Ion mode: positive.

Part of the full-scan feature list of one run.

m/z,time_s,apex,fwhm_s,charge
244.264,306,5.7e3,2,-
126.994,306,5.7e3,3,-
535.204,306,2.3e4,3,1
318.105,306,1.2e4,4,1
214.251,309,2.3e4,3,-
348.989,310,7.6e3,4,-
350.987,310,7.1e3,4,-
82.014,311,7.0e3,68,-
256.299,311,6.9e3,3,-
288.287,312,5.1e3,3,-
218.148,312,5.3e3,3,-
236.999,312,5.8e3,6,-
230.246,312,2.8e4,2,1
272.933,313,9.8e3,14,-
344.278,313,9.1e3,3,1
185.114,314,8.1e3,123,-
218.151,316,6.2e3,19,-
839.657,316,6.5e3,3,-
839.465,317,6.4e3,3,-
839.262,317,6.2e3,3,-
238.216,317,5.7e3,2,-
144.979,317,5.0e3,3,-
298.274,319,1.8e4,2,1
320.256,319,9.1e3,3,1
174.127,319,2.2e4,3,1
324.235,320,1.5e4,3,1
239.966,321,1.0e4,71,-
272.933,321,8.9e3,11,-
126.993,321,6.2e3,4,-
168.025,321,5.8e3,40,-
255.945,321,1.4e4,24,-
331.141,323,6.9e3,3,1
437.193,325,2.3e4,3,1
415.210,325,8.1e3,4,1
453.168,325,6.6e3,6,1
268.264,325,3.6e4,3,-
269.264,325,6.6e3,3,-
429.368,326,2.3e4,3,1
215.093,326,5.8e3,16,-
346.197,326,1.8e4,3,1
165.048,327,5.3e3,9,2
238.109,327,2.3e4,3,-
459.464,327,2.2e4,3,1
325.139,327,6.4e3,3,1
159.077,327,6.4e3,3,-
307.127,327,5.6e3,3,-
482.322,327,5.0e3,3,-
126.993,328,5.5e3,6,-
215.093,328,5.6e3,22,-
370.293,328,6.8e3,3,-
337.235,329,5.9e3,6,-
293.208,329,6.5e3,4,1
468.306,330,8.1e3,3,1
457.232,330,6.6e3,3,1
298.042,331,3.7e4,2,-
188.918,331,1.4e4,1,-
231.907,331,9.0e3,40,-
273.953,331,8.8e3,2,-
167.012,331,1.8e4,238,-
539.209,331,1.2e4,3,1
318.301,331,3.9e4,3,1
339.214,331,6.0e3,3,-
258.278,331,5.7e3,2,-
236.999,332,5.5e3,12,-
459.378,332,7.6e3,3,1
369.351,332,5.5e3,19,-
531.268,332,6.3e3,3,-
272.203,333,2.0e4,2,-
256.168,333,5.4e3,3,-
455.384,335,1.0e4,3,-
255.945,336,1.3e4,8,-
126.991,336,5.3e3,21,-
426.259,336,8.6e3,3,1
112.978,336,1.7e4,221,-
175.133,336,8.1e3,3,-
236.999,336,5.1e3,2,-
382.315,337,1.5e4,3,1
253.633,337,1.9e4,3,2
73.532,337,5.3e3,193,-
104.107,338,2.3e4,6,1
490.289,338,8.0e3,3,1
552.259,338,5.5e3,3,1
312.288,339,1.1e4,3,1
452.275,340,5.7e3,3,1
237.002,340,5.9e3,4,-
228.270,340,2.7e4,3,1
518.322,340,1.8e4,3,1
278.641,341,5.3e3,2,-
255.942,341,1.2e4,5,-
495.325,341,7.4e3,4,-
542.322,341,1.1e4,3,1
272.936,342,8.2e3,4,-
266.284,342,6.6e3,3,-
82.016,342,5.9e3,3,-
252.269,342,2.8e4,3,1
284.292,342,2.8e4,3,1
282.583,342,2.5e4,2,-
264.268,342,2.0e4,3,-
384.243,342,8.6e3,3,-
306.298,342,6.2e3,3,-
236.999,342,5.4e3,4,-
265.266,342,5.3e3,3,-
315.231,343,3.2e4,3,1
255.945,344,1.1e4,9,-
149.060,344,1.0e4,3,-
290.145,344,8.7e3,3,1
369.348,344,5.7e3,7,-
144.982,345,6.5e3,89,-
416.337,345,3.3e4,3,1
374.317,346,2.2e4,3,1
242.282,346,1.5e4,3,1
339.213,346,1.4e4,3,1
396.297,346,6.6e3,3,1
410.266,346,1.5e4,3,1
447.178,346,1.1e4,3,1
474.257,346,8.2e3,3,-
311.257,346,6.6e3,4,1
434.264,346,6.2e3,3,1
165.050,346,5.0e3,2,-
245.615,347,1.1e4,4,2
490.221,347,7.3e3,3,1
258.650,348,7.1e3,5,2
516.305,348,3.4e4,4,1
494.549,348,2.2e4,3,-
578.278,348,2.0e4,3,1
308.614,348,1.0e4,5,2
275.644,348,7.2e3,6,-
595.265,348,6.1e3,5,1
300.627,348,5.1e3,3,1
304.299,348,1.6e4,3,1
258.278,348,1.0e4,3,-
578.273,349,1.8e4,5,1
605.548,349,5.2e3,48,-
236.999,349,5.4e3,11,-
126.994,349,5.3e3,3,-
255.193,350,2.2e4,3,-
482.321,350,1.0e4,3,-
256.299,350,5.8e3,3,-
277.236,351,7.3e3,3,-
322.295,351,6.3e3,3,1
165.046,351,5.3e3,6,-
284.295,351,3.3e4,3,1
321.264,351,1.2e4,2,-
527.130,351,9.0e3,4,1
371.263,351,6.6e3,8,-
324.287,351,5.3e3,3,-
343.245,352,2.0e4,3,1
511.156,352,1.6e4,3,1
325.197,352,1.0e4,3,1
415.352,352,1.3e4,3,1
337.274,353,1.3e4,3,1
272.933,353,8.0e3,5,-
478.291,353,2.6e4,3,1
255.942,353,9.8e3,3,-
605.552,353,5.2e3,2,-
296.294,354,1.6e4,3,1
502.291,354,1.5e4,3,1
568.337,354,6.7e3,3,-
361.275,354,5.8e3,3,1
542.320,354,2.0e4,3,1
604.291,354,8.9e3,3,1
321.623,354,6.4e3,3,-
361.270,354,5.4e3,4,-
319.193,354,5.2e3,3,-
165.048,355,5.8e3,24,-
544.338,355,3.7e4,3,1
442.353,356,1.7e4,4,1
440.276,356,1.0e4,3,1
393.257,356,6.4e3,4,1
291.191,356,5.5e3,3,-
369.351,356,6.6e3,35,1
393.261,356,6.5e3,4,-
371.269,357,6.7e3,1,-
239.966,357,8.3e3,4,1
115.962,357,7.1e3,131,-
167.013,357,1.3e4,21,-
260.641,357,2.6e4,3,-
255.942,357,1.1e4,9,-
272.936,357,7.7e3,2,-
261.137,357,7.6e3,3,-
566.273,357,6.3e3,3,-
215.093,357,5.5e3,26,-
398.325,358,3.6e4,3,1
526.294,358,3.0e4,3,1
504.303,358,1.2e4,4,1
516.239,359,2.8e4,3,1
503.292,359,1.9e4,3,-
255.232,359,6.9e3,3,1
500.273,360,3.7e4,3,1
258.623,360,3.4e4,3,2
337.271,360,2.1e4,4,1
460.280,360,2.0e4,3,1
303.649,360,2.0e4,4,2
478.515,360,1.9e4,2,-
457.403,360,9.7e3,3,1
497.198,360,9.1e3,3,-
304.146,360,6.9e3,3,2
250.634,360,6.4e3,3,-
524.277,360,6.0e3,3,-
457.226,360,5.7e3,3,-
